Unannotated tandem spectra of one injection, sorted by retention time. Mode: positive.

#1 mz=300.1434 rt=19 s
91.051 32
121.038 42
121.065 999
122.068 92
137.086 30
138.092 127
200.050 31
207.035 53
213.064 39
225.987 30
226.006 32
226.043 37
231.104 45
300.143 422

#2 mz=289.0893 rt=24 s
81.034 37
127.037 175
185.039 60
203.054 157
220.972 30
225.970 32
228.144 30
229.083 183
243.098 30
251.065 60
255.097 30
261.030 34
269.086 34
289.088 999

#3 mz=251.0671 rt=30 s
84.083 171
134.060 156
136.068 251
137.064 141
163.055 135
172.046 176
201.940 151
216.941 151
229.086 286
229.993 141
230.930 226
234.950 226
248.003 151
251.066 999

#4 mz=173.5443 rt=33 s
102.011 45
121.011 57
131.997 47
139.033 49
140.986 54
143.002 52
150.014 77
154.953 62
156.958 52
161.996 47
162.034 249
170.044 44
171.011 59
171.040 999

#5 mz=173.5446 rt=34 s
124.977 47
128.022 66
137.028 70
142.984 49
154.967 67
157.046 54
161.016 44
162.035 302
162.081 54
165.890 43
170.041 51
171.012 78
171.041 999
172.025 57

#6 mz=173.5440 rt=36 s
98.966 47
120.035 47
128.023 88
133.984 46
137.028 90
138.966 44
140.027 46
142.048 52
147.997 51
150.009 73
151.025 68
157.048 59
162.030 227
171.040 999

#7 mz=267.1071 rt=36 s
85.028 905
105.056 122
115.040 135
127.039 355
129.102 126
136.064 277
145.017 126
145.048 999
155.060 135
169.964 135
218.042 135
220.076 163
229.091 130
267.105 204

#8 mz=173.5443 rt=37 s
97.029 94
116.986 135
127.040 98
131.973 61
133.974 115
143.004 127
150.011 209
158.005 188
161.010 86
161.972 115
162.050 160
162.185 70
171.038 999
172.042 90

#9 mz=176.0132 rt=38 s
106.991 350
122.945 247
132.000 610
144.030 324
150.015 285
156.052 415
156.964 571
157.998 247
158.953 234
158.973 285
163.038 402
165.194 402
168.038 298
176.016 999

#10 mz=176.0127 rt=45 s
125.002 479
136.956 287
137.076 301
138.993 328
152.045 274
152.952 233
154.879 219
155.973 424
156.961 657
158.003 999
158.963 219
167.970 301
176.015 260

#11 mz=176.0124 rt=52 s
126.006 399
134.940 300
147.080 285
150.016 300
156.962 999
158.967 285
160.988 257
170.047 385
176.011 428

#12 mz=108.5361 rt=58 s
87.002 999
96.009 295
107.019 295

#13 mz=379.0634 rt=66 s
139.011 69
147.043 234
151.047 96
169.024 142
187.040 82
215.013 82
219.012 71
233.027 238
239.024 73
280.088 71
293.001 73
336.203 71
339.419 76
379.063 999

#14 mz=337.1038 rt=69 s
138.088 58
147.045 63
155.085 46
156.929 48
169.103 58
181.014 67
203.942 52
213.054 67
215.135 54
243.003 50
278.050 60
312.931 79
314.920 63
337.109 999

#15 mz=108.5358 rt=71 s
86.511 102
87.004 216
89.505 53
96.009 203
97.514 53
98.512 999

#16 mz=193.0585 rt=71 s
101.022 642
116.948 475
149.053 500
153.056 475
159.835 452
162.860 475
163.032 928
170.039 832
170.973 500
174.949 999
179.046 880
181.050 594
186.943 428
191.048 666

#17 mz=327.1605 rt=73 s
151.041 137
167.054 97
211.074 122
219.068 94
239.074 102
241.048 94
259.091 94
271.100 162
272.097 128
285.105 310
297.109 97
320.934 142
325.280 100
327.157 999

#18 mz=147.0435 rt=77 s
91.056 42
102.012 26
105.042 64
112.029 35
113.067 61
118.064 52
119.051 186
119.977 35
120.054 23
126.040 40
130.005 45
135.031 40
142.985 55
147.045 999

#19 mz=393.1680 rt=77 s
119.047 87
148.041 130
171.065 201
177.006 128
189.076 165
190.082 300
203.037 87
216.106 83
232.098 862
233.101 269
234.113 999
363.090 87
374.032 90
393.168 642

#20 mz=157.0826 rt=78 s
106.993 223
116.974 55
128.061 62
132.080 46
133.980 71
142.984 95
152.994 38
153.958 46
157.085 999

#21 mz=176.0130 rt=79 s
124.020 473
128.986 438
133.103 438
135.943 473
138.946 210
141.089 403
142.959 403
145.025 999
147.045 456
155.960 298
158.994 298
165.057 491
171.975 298
174.058 438

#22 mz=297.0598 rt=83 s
86.096 205
103.024 79
105.033 425
120.080 151
121.082 74
129.102 76
136.060 999
147.046 263
166.083 84
180.009 74
231.107 217
242.077 88
277.120 213
295.165 146

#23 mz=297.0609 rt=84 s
86.091 146
105.033 999
120.079 144
123.046 118
136.063 153
147.044 93
166.085 88
229.083 125
232.105 83
234.067 97
253.073 86
259.077 93
278.057 109
279.048 93

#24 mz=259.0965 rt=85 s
92.045 45
143.117 38
185.058 39
189.054 139
190.056 44
205.050 212
213.057 79
217.046 116
227.068 98
229.051 410
234.952 39
235.947 50
244.073 71
259.098 999

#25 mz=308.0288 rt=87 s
127.086 151
146.058 175
161.057 166
175.059 263
183.997 156
188.071 166
188.979 161
204.104 195
206.093 161
221.034 180
246.109 336
288.128 190
289.104 166
306.134 999

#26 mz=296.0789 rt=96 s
161.012 49
163.039 999
164.043 97
191.028 45
201.007 76
203.026 62
205.046 51
219.019 100
237.024 85
255.021 52
255.051 85
264.057 68
273.063 628
291.037 77

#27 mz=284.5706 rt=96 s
85.027 65
116.070 63
126.981 66
157.072 63
163.038 939
164.041 65
167.022 66
177.003 91
199.019 65
233.080 80
264.063 65
273.062 999
274.074 66
282.070 110

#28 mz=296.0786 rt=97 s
105.033 999
119.050 80
136.075 144
161.007 71
163.037 687
168.031 71
201.005 159
251.065 75
255.041 69
264.059 133
266.736 69
273.033 84
273.064 470
285.077 94

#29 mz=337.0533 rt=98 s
105.018 15
105.032 17
144.995 19
147.047 18
171.012 21
173.065 14
174.991 14
215.022 22
259.078 14
265.137 15
279.066 37
294.920 18
312.015 16
337.053 999

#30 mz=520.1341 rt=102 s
85.028 60
193.049 999
194.053 106
201.005 39
215.031 82
237.029 36
293.051 39
309.027 44
331.098 72
355.102 263
356.108 60
411.057 38
501.161 54
520.135 756

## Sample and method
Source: Citrus sinensis
MS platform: maXis 4G
Preparation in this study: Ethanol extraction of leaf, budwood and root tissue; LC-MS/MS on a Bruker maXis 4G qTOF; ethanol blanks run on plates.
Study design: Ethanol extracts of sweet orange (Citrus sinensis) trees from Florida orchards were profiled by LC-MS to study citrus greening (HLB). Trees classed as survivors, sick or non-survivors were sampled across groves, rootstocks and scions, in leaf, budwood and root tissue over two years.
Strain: Valencia scion
Setting: orchard grove
Extract: ethanol
Genotype: rootstock Swingle
Disease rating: 3
Material: Roots
Data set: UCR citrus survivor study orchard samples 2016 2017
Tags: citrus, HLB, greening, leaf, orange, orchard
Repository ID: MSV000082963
